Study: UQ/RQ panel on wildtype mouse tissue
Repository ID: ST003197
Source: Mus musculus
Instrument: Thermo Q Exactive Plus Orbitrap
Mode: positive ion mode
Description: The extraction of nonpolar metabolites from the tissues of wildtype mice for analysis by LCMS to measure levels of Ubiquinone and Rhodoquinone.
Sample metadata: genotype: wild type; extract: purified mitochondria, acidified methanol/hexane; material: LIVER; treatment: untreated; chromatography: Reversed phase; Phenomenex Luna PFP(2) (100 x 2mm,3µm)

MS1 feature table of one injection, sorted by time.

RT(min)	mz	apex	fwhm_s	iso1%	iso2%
9.95	911.575	2.7e4	1	-	-
9.95	970.464	2.6e4	2	-	-
9.95	754.535	1.9e4	4	-	-
9.96	765.296	7.6e4	1	-	-
9.96	903.570	4.8e4	8	-	-
9.96	995.480	2.7e4	3	-	-
9.96	964.479	4.5e4	2	-	-
9.96	852.568	2.4e4	2	-	-
9.96	991.394	2.3e4	1	-	-
9.96	803.020	2.0e4	1	-	-
9.96	728.526	5.6e4	41	-	-
9.96	971.434	3.2e4	1	-	-
9.96	794.437	3.1e4	9	-	-
9.96	870.463	2.8e4	1	65	-
9.96	623.413	2.6e4	1	-	-
9.96	990.462	2.5e4	1	-	-
9.96	835.599	8.4e4	3	-	-
9.96	911.446	3.8e4	3	77	-
9.96	829.533	2.8e4	3	-	-
9.96	893.468	2.4e4	2	-	-
9.96	824.612	1.8e4	2	-	-
9.97	791.011	2.0e4	1	-	-
9.97	833.423	4.1e4	1	-	-
9.97	874.503	3.0e4	1	-	-
9.97	900.741	2.6e4	2	-	-
9.97	872.706	2.4e4	5	-	-
9.97	816.548	3.0e4	3	-	-
9.97	798.447	2.8e4	2	-	-
9.97	902.573	8.4e4	1	-	-
9.97	906.622	6.4e4	9	-	-
9.97	798.594	2.4e4	4	-	-
9.98	771.588	5.0e4	3	-	-
9.98	765.148	3.7e4	4	-	-
9.98	730.544	1.8e4	2	-	-
9.98	878.581	5.2e4	4	-	-
9.98	805.483	3.7e4	1	-	-
9.98	845.466	2.7e4	2	-	-
9.98	944.489	2.6e4	1	-	-
9.98	740.742	4.7e4	7	-	-
9.98	772.593	4.2e4	1	-	-
9.98	797.447	2.6e4	3	-	-
9.98	839.430	2.0e4	2	-	-
9.98	925.506	2.6e4	1	-	-
9.98	794.418	3.7e4	3	-	-
9.98	735.429	2.1e4	2	-	-
9.99	773.588	2.1e4	2	-	-
9.99	817.564	2.1e4	1	-	-
9.99	863.437	3.1e4	2	-	-
9.99	805.503	3.1e4	1	-	-
9.99	838.429	3.0e4	2	-	-
9.99	766.812	2.2e4	2	-	-
9.99	790.840	3.7e4	5	-	-
9.99	879.398	2.7e4	1	-	-
9.99	896.469	2.5e4	1	-	-
9.99	853.411	2.1e4	1	-	-
10.00	934.365	2.7e4	1	-	-
10.00	868.451	2.5e4	1	-	-
10.00	778.474	3.1e4	1	-	-
10.00	878.408	3.4e4	1	-	-
10.00	754.537	2.5e4	8	-	-
10.00	925.527	2.0e4	2	-	-
10.00	939.467	2.5e4	1	-	-
10.01	932.532	3.4e4	1	-	-
10.01	835.630	4.4e4	1	-	-
10.01	942.523	5.1e4	1	-	-
10.01	870.440	4.6e4	1	-	-
10.01	901.555	2.8e4	2	-	-
10.01	927.433	2.4e4	3	-	-
10.01	603.310	1.9e4	4	-	-
10.01	786.816	1.9e4	4	-	-
10.01	964.531	7.1e4	3	58	-
10.01	916.533	4.9e4	3	-	-
10.01	968.552	3.5e4	2	59	-
10.01	845.448	2.8e4	1	-	-
10.02	736.488	3.5e4	3	-	-
10.02	851.555	2.4e4	1	-	-
10.02	912.431	3.1e4	3	-	-
10.02	842.434	5.6e4	4	-	-
10.02	971.470	5.0e4	2	41	-
10.02	954.414	5.7e4	3	53	-
10.02	893.454	5.4e4	4	-	-
10.02	970.462	4.0e4	2	-	-
10.03	920.454	7.2e4	2	55	-
10.03	945.432	5.6e4	2	-	-
10.03	879.502	4.8e4	2	-	-
10.03	934.401	4.8e4	1	-	-
10.03	896.542	4.5e4	2	-	-
10.03	712.487	2.3e4	6	-	-
10.03	831.563	2.2e4	3	-	-
10.03	917.510	2.1e4	3	-	-
10.03	805.565	4.6e4	3	-	-
10.03	961.447	2.6e4	2	-	-
10.03	935.423	2.4e4	1	-	-
10.03	960.438	2.2e4	2	-	-
10.03	647.342	1.9e4	4	-	-
10.03	870.446	6.0e4	2	-	-
10.03	892.448	5.1e4	4	-	-
10.03	856.594	5.0e4	3	-	-
10.03	871.462	3.1e4	4	-	-
10.03	938.439	2.7e4	3	-	-
